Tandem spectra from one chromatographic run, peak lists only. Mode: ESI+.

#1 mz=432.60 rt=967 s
-----
149.0441; 100.0
286.2200; 27.1
328.2660; 23.1
360.2383; 16.2
133.0118; 15.6
75.0257; 14.8
150.0446; 12.9
89.0616; 11.5
133.0850; 10.9
151.0414; 9.1
329.2686; 7.9
287.2136; 7.2
338.3371; 6.9
338.3500; 6.6
239.1483; 5.7
402.2784; 5.7
87.0405; 5.5
361.2322; 5.1
287.2327; 4.9
71.0861; 4.7
117.0720; 4.7
270.2415; 4.7
-----

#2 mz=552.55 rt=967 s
-----
355.0686; 100.0
371.0945; 71.6
223.0620; 66.3
281.0485; 45.1
267.0027; 38.7
356.0767; 34.5
372.1005; 31.5
357.0648; 25.0
73.0474; 21.0
133.0866; 18.0
207.0301; 16.2
373.0970; 15.7
224.0680; 14.1
89.0576; 13.6
283.2662; 13.6
282.0568; 13.1
356.0527; 12.3
283.0431; 11.2
225.0615; 10.3
297.0835; 10.2
267.9993; 8.6
-----

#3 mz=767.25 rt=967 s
-----
338.0543; 100.0
340.0464; 76.4
336.0552; 63.8
446.0422; 50.3
444.0485; 45.8
391.0557; 41.8
393.0582; 39.0
393.0414; 38.9
342.0470; 36.7
285.0447; 36.4
499.0548; 34.9
343.0024; 31.8
448.0613; 30.3
448.0464; 28.5
501.0482; 26.2
283.0479; 25.7
389.0583; 23.9
395.0462; 23.5
442.0682; 23.5
497.0653; 23.5
345.0011; 21.6
287.0367; 21.4
-----

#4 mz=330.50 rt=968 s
-----
75.0257; 100.0
286.2179; 25.0
117.0720; 19.0
287.2210; 9.4
328.2639; 8.3
242.2296; 5.4
76.0259; 5.3
77.0217; 2.3
118.0723; 2.2
-----

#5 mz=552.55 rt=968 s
-----
355.0717; 100.0
371.1004; 74.4
223.0665; 60.3
281.0512; 39.6
267.0006; 31.0
372.1037; 27.9
356.0665; 26.3
357.0679; 21.1
73.0462; 19.4
373.1002; 15.1
224.0661; 14.1
207.0364; 13.4
297.0814; 11.7
133.0867; 10.4
282.0476; 9.4
268.0019; 9.0
283.2618; 9.0
89.0602; 8.9
225.0575; 8.3
225.0659; 8.1
283.0505; 7.1
268.9934; 5.7
-----

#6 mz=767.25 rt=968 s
-----
338.0496; 100.0
340.0494; 72.5
336.0530; 45.3
391.0506; 43.6
393.0447; 40.0
446.0488; 37.8
444.0521; 37.6
446.0607; 35.6
285.0450; 32.7
448.0500; 30.1
342.0422; 29.3
499.0587; 25.7
395.0495; 24.2
497.0598; 23.9
184.0727; 22.2
395.0355; 21.9
389.0588; 21.7
343.0002; 21.1
442.0481; 19.9
283.0482; 18.3
501.0521; 17.0
-----

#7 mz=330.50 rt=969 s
-----
75.0256; 100.0
286.2177; 19.9
117.0735; 15.1
287.2208; 6.8
328.2661; 5.5
76.0259; 4.3
242.2294; 3.5
77.0229; 2.7
-----

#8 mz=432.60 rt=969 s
-----
149.0441; 100.0
328.2686; 25.8
286.2152; 24.7
360.2357; 17.5
150.0445; 12.8
133.0150; 10.9
89.0588; 10.7
75.0256; 9.9
338.3449; 8.7
71.0848; 8.4
133.0866; 8.3
329.2686; 7.6
402.2870; 6.9
239.1483; 6.4
361.2430; 6.4
151.0396; 5.7
87.0404; 5.4
287.2160; 5.3
87.0470; 5.0
141.1258; 4.9
287.2279; 4.5
427.3263; 4.5
-----

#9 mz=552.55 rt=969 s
-----
355.0713; 100.0
371.1000; 70.7
223.0641; 62.4
281.0509; 35.7
266.9980; 32.6
372.1033; 32.4
356.0741; 31.2
357.0622; 20.9
373.0971; 17.9
282.0497; 16.1
207.0342; 16.1
133.0866; 14.6
283.2639; 14.4
73.0474; 14.1
224.0638; 12.7
267.9970; 11.2
225.0657; 9.7
89.0628; 9.3
297.0836; 8.7
269.0001; 7.4
177.1124; 6.6
283.0503; 6.6
-----

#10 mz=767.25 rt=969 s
-----
338.0492; 100.0
340.0491; 87.8
336.0500; 57.3
444.0546; 54.4
446.0543; 47.2
391.0502; 41.9
393.0443; 40.1
285.0448; 39.2
499.0518; 36.7
342.0444; 33.4
448.0435; 31.0
497.0623; 25.8
501.0547; 23.6
283.0503; 22.7
287.0439; 21.1
389.0528; 18.9
395.0463; 18.2
342.9999; 17.0
442.0624; 16.4
-----

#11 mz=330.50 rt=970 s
-----
75.0257; 100.0
286.2180; 16.9
117.0736; 16.6
76.0272; 5.7
287.2211; 5.2
328.2639; 4.8
242.2319; 3.8
77.0254; 3.1
118.0754; 2.7
-----

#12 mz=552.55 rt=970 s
-----
355.0691; 100.0
371.1005; 83.6
223.0602; 56.8
281.0536; 43.6
356.0772; 31.8
266.9961; 30.9
372.1065; 28.6
357.0653; 21.4
73.0462; 19.5
133.0851; 19.3
373.1030; 19.2
224.0662; 17.7
89.0576; 14.4
207.0324; 14.4
283.2642; 14.3
282.0548; 11.8
297.0815; 11.1
283.0458; 9.7
225.0554; 8.5
341.0126; 7.9
-----

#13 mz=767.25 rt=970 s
-----
338.0522; 100.0
340.0469; 69.1
446.0549; 53.3
444.0552; 48.9
336.0556; 48.6
391.0507; 42.7
393.0532; 38.3
448.0530; 36.6
499.0620; 32.8
285.0451; 32.0
342.0448; 30.6
497.0630; 25.9
389.0533; 24.6
501.0459; 22.5
395.0524; 21.4
283.0506; 20.6
395.0412; 19.5
287.0466; 19.5
501.0680; 18.1
442.0630; 16.7
343.0029; 16.6
-----

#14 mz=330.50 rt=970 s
-----
75.0258; 100.0
286.2205; 22.6
117.0737; 20.2
328.2691; 7.6
287.2236; 6.9
242.2276; 5.8
76.0273; 5.1
118.0725; 2.8
77.0231; 2.4
-----

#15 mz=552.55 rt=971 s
-----
355.0692; 100.0
371.1005; 77.1
223.0624; 55.6
133.0852; 36.2
281.0490; 33.1
267.0008; 30.1
283.2596; 28.2
357.0681; 27.8
356.0666; 27.4
356.0772; 26.8
372.0957; 23.8
89.0564; 23.6
372.1120; 23.3
373.0922; 18.5
177.1109; 17.2
207.0325; 17.2
283.1646; 15.6
327.1992; 15.4
224.0663; 14.5
283.1812; 14.5
282.0525; 13.8
73.0451; 12.8
-----

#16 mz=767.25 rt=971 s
-----
338.0471; 100.0
340.0444; 78.9
336.0531; 55.1
446.0489; 51.3
444.0522; 44.0
393.0449; 41.8
285.0452; 41.4
391.0563; 39.0
499.0556; 31.9
342.0475; 29.3
497.0567; 28.9
448.0441; 28.2
448.0650; 23.6
287.0467; 22.4
501.0459; 21.4
343.0030; 21.2
395.0468; 20.4
283.0483; 18.2
389.0533; 17.7
442.0630; 17.0
-----

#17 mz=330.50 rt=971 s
-----
75.0269; 100.0
286.2204; 20.5
117.0752; 17.4
117.0721; 16.9
328.2640; 6.2
76.0272; 5.6
286.2348; 5.5
242.2298; 5.1
287.2212; 4.6
328.2742; 4.1
76.0297; 3.9
287.2140; 3.3
242.2232; 2.9
77.0218; 2.3
-----

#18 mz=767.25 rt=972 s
-----
338.0523; 100.0
340.0470; 79.6
446.0549; 72.2
444.0582; 54.6
391.0508; 52.9
336.0557; 50.3
393.0477; 44.4
448.0471; 43.1
499.0526; 41.5
342.0449; 40.5
395.0469; 34.4
285.0476; 33.3
497.0599; 33.0
501.0523; 32.8
389.0534; 30.6
442.0601; 28.1
343.0030; 27.3
283.0459; 23.7
344.9991; 22.8
287.0396; 21.9
-----

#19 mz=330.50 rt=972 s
-----
75.0256; 100.0
286.2178; 17.5
117.0720; 14.2
76.0271; 5.4
287.2257; 5.2
328.2688; 4.8
242.2273; 4.7
77.0217; 2.6
118.0753; 2.5
-----

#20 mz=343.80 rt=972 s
-----
286.2202; 100.0
75.0244; 87.7
117.0705; 31.9
287.2233; 25.7
338.3373; 14.2
230.2116; 10.1
77.0229; 9.1
242.2251; 8.1
328.2586; 8.1
118.0692; 7.1
149.0217; 7.1
71.0849; 6.1
76.0271; 6.1
83.0846; 6.1
89.0629; 6.1
73.0305; 5.0
89.0562; 5.0
97.0996; 5.0
135.1186; 5.0
288.2186; 5.0
85.1011; 4.0
325.1939; 4.0
-----

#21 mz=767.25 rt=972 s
-----
338.0520; 100.0
340.0493; 70.8
391.0588; 51.3
446.0545; 51.1
336.0528; 50.8
444.0578; 46.9
393.0473; 42.6
448.0467; 39.0
499.0616; 38.9
285.0497; 33.3
342.0472; 30.2
343.0000; 25.5
501.0487; 24.9
442.0567; 24.4
395.0493; 23.4
283.0528; 22.9
497.0595; 22.6
287.0393; 22.2
341.0175; 22.2
389.0530; 20.6
-----

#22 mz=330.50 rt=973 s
-----
75.0258; 100.0
117.0737; 20.5
286.2180; 18.1
328.2691; 6.6
287.2260; 5.9
76.0285; 5.6
76.0236; 4.7
242.2364; 4.3
77.0230; 2.3
-----

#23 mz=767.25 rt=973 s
-----
338.0522; 100.0
340.0495; 78.2
336.0479; 57.9
446.0548; 54.3
444.0552; 51.2
391.0507; 50.8
393.0476; 41.0
448.0530; 37.5
499.0587; 37.3
285.0475; 33.2
342.0423; 31.5
501.0490; 29.0
344.9964; 23.0
287.0395; 22.9
497.0598; 22.9
442.0630; 20.2
283.0507; 19.9
395.0524; 19.4
184.0709; 18.3
343.0081; 18.0
-----

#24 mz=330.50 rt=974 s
-----
75.0259; 100.0
286.2207; 18.1
117.0739; 14.3
76.0262; 6.0
328.2643; 6.0
242.2300; 4.3
287.2286; 4.1
77.0219; 3.3
-----

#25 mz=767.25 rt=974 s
-----
338.0500; 100.0
340.0525; 71.7
446.0523; 50.8
336.0508; 45.9
444.0586; 45.3
391.0455; 42.7
393.0452; 40.6
499.0497; 32.8
342.0478; 32.6
499.0623; 32.1
285.0502; 30.6
501.0558; 28.8
395.0444; 28.7
343.0033; 28.1
448.0504; 27.6
283.0486; 26.7
344.9994; 25.5
497.0571; 24.7
442.0545; 22.4
389.0593; 19.5
398.0133; 18.9
-----

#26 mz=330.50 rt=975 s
-----
75.0256; 100.0
286.2182; 17.8
117.0721; 17.7
328.2668; 5.6
76.0271; 5.6
287.2213; 5.1
242.2343; 3.2
118.0723; 2.9
242.2255; 2.9
77.0241; 2.8
286.2421; 2.4
-----

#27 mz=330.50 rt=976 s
-----
75.0259; 100.0
286.2184; 21.1
117.0739; 17.2
328.2618; 6.7
76.0262; 5.8
287.2216; 4.6
242.2323; 4.4
77.0219; 2.3
-----

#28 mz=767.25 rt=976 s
-----
338.0501; 100.0
340.0448; 95.0
444.0558; 58.1
336.0562; 51.8
446.0525; 51.3
391.0540; 41.9
393.0453; 40.4
448.0417; 34.6
499.0499; 33.2
395.0417; 29.9
342.0401; 29.0
344.9995; 25.9
285.0432; 25.8
343.0060; 23.6
501.0529; 23.6
497.0573; 23.5
283.0487; 21.7
338.0709; 20.4
389.0539; 19.7
287.0423; 19.5
442.0517; 18.9
396.0039; 17.8
-----

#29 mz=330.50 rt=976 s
-----
75.0258; 100.0
286.2181; 19.7
117.0738; 15.2
287.2188; 6.3
76.0261; 5.3
328.2691; 5.2
242.2298; 4.5
77.0256; 3.0
-----

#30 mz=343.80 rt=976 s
-----
75.0258; 100.0
286.2229; 65.9
117.0722; 20.7
287.2212; 15.0
286.2420; 10.8
242.2254; 8.8
230.2119; 8.3
69.0695; 7.6
76.0249; 7.2
71.0850; 6.5
338.3376; 6.5
288.2237; 5.9
328.2742; 4.7
77.0231; 4.1
83.0861; 4.1
89.0577; 4.1
97.1012; 4.1
73.0295; 3.6
133.0869; 3.6
149.0254; 3.6
243.2363; 3.6
328.2614; 3.6
-----

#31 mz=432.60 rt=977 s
-----
149.0444; 100.0
328.2691; 29.1
286.2205; 28.0
133.0136; 19.7
360.2389; 13.2
89.0591; 12.4
133.0869; 11.6
150.0448; 11.3
75.0283; 10.6
87.0446; 9.4
151.0434; 7.4
402.2848; 6.9
329.2589; 6.5
239.1574; 6.4
329.2717; 6.0
287.2236; 5.9
239.1465; 5.4
338.3402; 5.4
361.2489; 4.9
71.0874; 4.4
151.0365; 4.4
177.1090; 4.4
-----

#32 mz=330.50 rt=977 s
-----
75.0257; 100.0
286.2226; 20.6
117.0736; 16.0
328.2663; 6.8
76.0247; 5.0
287.2209; 4.3
242.2274; 3.6
77.0217; 3.6
-----

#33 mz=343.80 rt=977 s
-----
286.2202; 100.0
75.0269; 99.7
117.0720; 26.8
287.2209; 25.0
242.2340; 14.4
242.2274; 12.4
338.3452; 9.6
338.3374; 8.6
230.2160; 7.7
286.1987; 7.4
76.0259; 6.7
69.0670; 5.8
71.0873; 5.8
97.1038; 5.8
149.0183; 5.8
230.2074; 5.8
243.2449; 5.8
288.2115; 5.8
88.0581; 4.8
133.0867; 4.8
296.3233; 4.8
328.2688; 4.8
-----

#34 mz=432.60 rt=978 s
-----
149.0442; 100.0
286.2178; 28.0
328.2688; 27.1
360.2386; 18.2
133.0118; 16.6
150.0429; 14.1
75.0257; 10.5
89.0589; 9.8
133.0883; 9.2
239.1528; 9.1
151.0397; 7.3
329.2714; 7.3
286.2345; 7.0
402.2732; 6.6
287.2138; 6.2
338.3374; 5.9
87.0431; 5.9
361.2405; 5.3
361.2298; 5.2
69.0705; 4.7
287.2257; 4.7
361.2513; 4.6
-----

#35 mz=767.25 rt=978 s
-----
338.0494; 100.0
340.0415; 56.7
336.0529; 43.8
446.0576; 41.0
285.0450; 34.2
444.0519; 33.5
391.0505; 32.1
393.0530; 29.9
342.0394; 27.2
285.0545; 26.0
499.0522; 26.0
448.0528; 22.8
343.0053; 22.7
283.0504; 21.0
497.0564; 20.4
389.0531; 19.5
287.0417; 19.1
501.0614; 18.7
395.0522; 17.4
345.0014; 16.1
184.0746; 13.8
-----

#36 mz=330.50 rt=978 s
-----
75.0256; 100.0
117.0735; 17.2
286.2202; 16.8
328.2715; 5.6
287.2234; 4.7
328.2638; 4.7
76.0271; 3.8
76.0295; 3.7
242.2252; 3.6
242.2340; 3.2
77.0228; 2.4
118.0768; 2.0
-----

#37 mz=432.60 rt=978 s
-----
149.0458; 100.0
328.2689; 24.8
286.2226; 23.3
133.0134; 19.1
150.0445; 17.0
360.2360; 16.2
75.0268; 15.1
87.0457; 11.1
89.0588; 10.4
133.0850; 9.6
151.0397; 8.3
239.1528; 8.3
283.2641; 6.7
338.3322; 6.7
338.3530; 6.7
329.2638; 6.2
117.0719; 6.1
195.1226; 6.1
402.2846; 6.1
149.0200; 5.6
287.2258; 5.6
69.0692; 5.0
-----

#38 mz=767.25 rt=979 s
-----
338.0469; 100.0
340.0493; 73.9
336.0503; 51.3
446.0517; 49.8
444.0521; 43.8
393.0531; 42.8
391.0589; 40.4
342.0499; 35.9
285.0474; 35.7
448.0499; 34.3
499.0587; 32.4
501.0584; 27.0
497.0660; 24.5
395.0410; 24.2
497.0566; 23.1
343.0028; 22.7
389.0587; 20.6
344.9989; 20.1
283.0481; 19.9
287.0417; 19.3
442.0628; 15.6
-----

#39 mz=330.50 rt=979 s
-----
75.0256; 100.0
286.2175; 17.5
117.0719; 16.0
328.2633; 6.5
76.0247; 4.9
287.2206; 4.8
242.2315; 3.7
77.0217; 3.3
286.2413; 2.5
118.0753; 2.2
-----

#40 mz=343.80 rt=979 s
-----
75.0256; 100.0
286.2175; 97.7
286.2365; 25.8
287.2230; 23.4
117.0735; 21.3
242.2337; 9.8
338.3421; 9.8
76.0271; 7.1
77.0241; 7.1
71.0849; 6.2
230.2050; 6.2
288.2207; 6.2
87.0418; 5.4
95.0850; 5.4
97.0982; 5.4
296.3326; 5.4
328.2633; 5.4
328.2761; 5.4
88.0567; 4.4
329.2761; 4.4
74.0441; 3.7
118.0691; 3.6
-----

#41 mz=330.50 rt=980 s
-----
75.0258; 100.0
117.0737; 16.2
286.2180; 14.7
286.2228; 14.2
286.2275; 9.5
328.2664; 5.4
287.2211; 5.0
76.0273; 4.3
328.2741; 3.9
287.2259; 3.7
242.2297; 3.2
77.0243; 2.2
287.2116; 2.1
77.0218; 2.0
-----

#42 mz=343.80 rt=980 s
-----
75.0258; 100.0
286.2204; 97.2
117.0722; 28.8
287.2283; 21.2
287.2140; 19.7
242.2297; 11.5
338.3479; 9.9
230.2161; 8.4
288.2236; 8.4
328.2639; 7.7
76.0248; 6.9
87.0446; 6.9
230.2054; 6.9
286.1989; 6.2
77.0206; 6.1
83.0873; 6.1
89.0603; 6.1
71.0874; 5.4
338.3401; 5.4
85.1000; 4.6
321.3116; 4.6
69.0694; 3.8
-----

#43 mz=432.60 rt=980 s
-----
149.0443; 100.0
286.2204; 29.5
328.2716; 22.8
133.0152; 18.4
360.2441; 18.3
150.0465; 17.2
360.2307; 16.5
89.0577; 11.6
75.0282; 9.6
133.0852; 9.5
75.0233; 8.7
329.2741; 8.6
151.0399; 8.5
361.2434; 6.9
283.2666; 6.9
402.2903; 6.9
361.2327; 6.5
239.1508; 6.4
87.0432; 6.1
287.2259; 6.1
338.3505; 6.0
141.1277; 4.8
-----

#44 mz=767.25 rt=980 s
-----
338.0522; 100.0
340.0469; 76.2
446.0518; 61.2
336.0530; 58.2
391.0506; 46.5
444.0580; 46.3
393.0559; 44.0
342.0474; 34.4
285.0523; 32.0
448.0529; 30.5
497.0629; 30.4
287.0443; 28.1
499.0586; 27.9
395.0467; 26.7
343.0003; 25.0
442.0599; 24.3
501.0584; 23.1
389.0533; 22.7
283.0506; 19.6
345.0016; 17.0
-----

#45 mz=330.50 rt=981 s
-----
75.0256; 100.0
117.0735; 18.3
286.2176; 17.5
286.2224; 17.5
76.0271; 5.9
328.2660; 5.7
76.0247; 4.4
287.2231; 4.1
77.0229; 3.5
287.2160; 3.2
242.2316; 3.1
242.2250; 2.9
118.0737; 2.3
118.0768; 2.1
-----

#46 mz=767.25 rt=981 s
-----
338.0466; 100.0
340.0490; 78.2
446.0542; 62.8
393.0499; 59.0
391.0557; 56.9
444.0545; 54.2
448.0524; 51.5
336.0604; 46.3
497.0654; 37.1
342.0444; 34.0
501.0515; 32.4
499.0580; 30.7
285.0447; 30.2
395.0490; 26.9
343.0103; 26.6
345.0038; 26.6
389.0611; 23.2
342.9920; 22.9
-----

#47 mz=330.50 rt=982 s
-----
75.0256; 100.0
286.2200; 17.7
117.0735; 17.2
328.2661; 5.5
76.0259; 5.3
242.2272; 3.6
287.2207; 3.3
77.0229; 3.2
-----

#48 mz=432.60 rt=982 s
-----
149.0441; 100.0
286.2176; 23.9
328.2661; 22.1
360.2357; 17.1
150.0428; 15.0
133.0117; 13.6
89.0588; 13.4
75.0256; 11.6
133.0849; 9.8
283.2615; 8.0
287.2207; 7.1
87.0431; 6.7
151.0414; 6.7
239.1461; 6.7
329.2609; 6.7
361.2403; 6.2
71.0860; 5.3
329.2763; 5.3
338.3423; 5.3
69.0693; 4.4
141.1258; 4.4
402.2955; 4.4
-----

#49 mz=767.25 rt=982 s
-----
338.0492; 100.0
340.0464; 82.1
336.0526; 48.4
446.0542; 47.1
391.0529; 43.8
393.0499; 39.5
444.0486; 36.7
448.0554; 28.2
285.0471; 28.1
342.0444; 26.4
499.0581; 23.0
345.0038; 22.9
343.0024; 22.5
395.0435; 21.7
497.0591; 19.8
501.0547; 19.7
389.0611; 18.6
442.0623; 18.5
341.0017; 18.4
283.0431; 18.4
287.0486; 17.9
-----

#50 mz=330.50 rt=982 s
-----
75.0258; 100.0
286.2202; 25.3
117.0737; 22.2
328.2689; 7.5
287.2210; 6.4
76.0248; 5.9
242.2296; 4.7
77.0243; 3.3
118.0724; 2.6
-----

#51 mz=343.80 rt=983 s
-----
75.0258; 100.0
286.2226; 66.7
117.0737; 23.5
287.2282; 13.9
286.2012; 9.6
338.3451; 8.1
242.2231; 7.3
230.2096; 6.5
69.0718; 5.7
76.0273; 5.7
83.0835; 4.9
87.0433; 4.9
97.0983; 4.9
288.2115; 4.9
288.2283; 4.9
338.3322; 4.9
286.2441; 4.5
71.0850; 4.0
74.0431; 4.0
89.0577; 4.0
149.0167; 4.0
296.3257; 4.0
-----

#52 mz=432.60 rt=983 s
-----
149.0443; 100.0
328.2663; 30.5
286.2250; 26.8
133.0136; 22.3
360.2386; 20.9
89.0604; 16.1
75.0258; 14.1
150.0482; 13.2
133.0884; 12.1
87.0419; 9.6
151.0433; 8.5
402.2816; 8.0
287.2186; 7.9
239.1463; 7.0
338.3451; 6.5
283.2641; 6.0
328.2893; 6.0
329.2637; 5.6
361.2379; 5.6
-----

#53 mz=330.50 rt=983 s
-----
75.0258; 100.0
286.2181; 17.2
117.0737; 15.4
328.2717; 4.9
76.0260; 4.8
287.2260; 4.3
242.2298; 3.8
117.0813; 3.2
77.0230; 2.7
-----

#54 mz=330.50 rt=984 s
-----
75.0255; 100.0
117.0719; 19.2
286.2251; 18.3
76.0270; 6.4
242.2296; 4.3
328.2715; 4.3
287.2234; 4.2
118.0736; 3.1
77.0227; 2.9
-----

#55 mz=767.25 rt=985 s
-----
338.0522; 100.0
340.0495; 67.1
446.0579; 49.0
336.0479; 43.9
391.0563; 40.7
444.0553; 39.5
393.0560; 38.7
499.0558; 36.1
285.0474; 31.9
448.0472; 25.8
501.0493; 25.1
343.0003; 24.8
497.0537; 24.0
497.0726; 22.6
342.0370; 22.4
395.0440; 19.3
442.0601; 18.5
184.0744; 18.1
345.0042; 17.7
283.0552; 17.6
287.0442; 17.6
-----

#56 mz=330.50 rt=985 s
-----
75.0258; 100.0
286.2182; 20.1
117.0738; 16.5
328.2718; 6.9
76.0286; 4.9
287.2166; 4.4
242.2321; 4.2
77.0243; 3.1
118.0740; 2.8
-----

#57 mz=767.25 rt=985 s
-----
338.0524; 100.0
340.0445; 60.4
446.0550; 54.0
444.0554; 43.5
391.0565; 43.4
336.0507; 38.8
393.0506; 37.6
285.0477; 33.9
448.0502; 33.2
499.0590; 30.1
336.0378; 29.8
342.0398; 29.7
343.0110; 26.7
501.0461; 25.5
497.0600; 24.6
287.0397; 22.3
283.0532; 22.1
184.0748; 22.1
395.0358; 21.4
389.0535; 20.3
450.0320; 20.3
345.0018; 20.1
-----

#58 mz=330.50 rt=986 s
-----
75.0258; 100.0
117.0738; 18.9
286.2207; 15.9
328.2618; 6.8
76.0274; 6.3
287.2263; 4.8
242.2278; 3.8
77.0231; 3.0
-----

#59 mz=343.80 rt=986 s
-----
286.2184; 100.0
75.0258; 90.7
117.0738; 28.6
287.2191; 18.8
117.0677; 17.5
75.0320; 15.1
242.2257; 14.1
338.3380; 9.4
242.2191; 7.8
328.2592; 7.8
286.1945; 6.5
69.0695; 6.3
87.0407; 6.3
88.0583; 6.3
89.0604; 6.3
133.0821; 6.3
230.2079; 6.3
288.2216; 6.3
296.3214; 6.3
339.3454; 6.3
77.0231; 4.7
-----

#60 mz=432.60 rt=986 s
-----
149.0462; 100.0
89.0591; 36.8
328.2694; 32.2
75.0258; 28.4
87.0433; 27.9
133.0869; 26.8
360.2366; 25.4
286.2231; 25.3
149.0273; 18.7
177.1129; 17.6
133.0137; 16.3
239.1489; 16.3
71.0863; 13.8
150.0432; 13.8
402.2937; 13.8
73.0259; 12.6
408.4193; 12.6
117.0708; 11.3
141.1228; 11.3
195.1211; 11.3
329.2694; 10.0
338.3302; 10.0
-----

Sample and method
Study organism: Water
Method: in-house method, reversed-phase LC-HRMS
Material: drinking water passive sampler extract
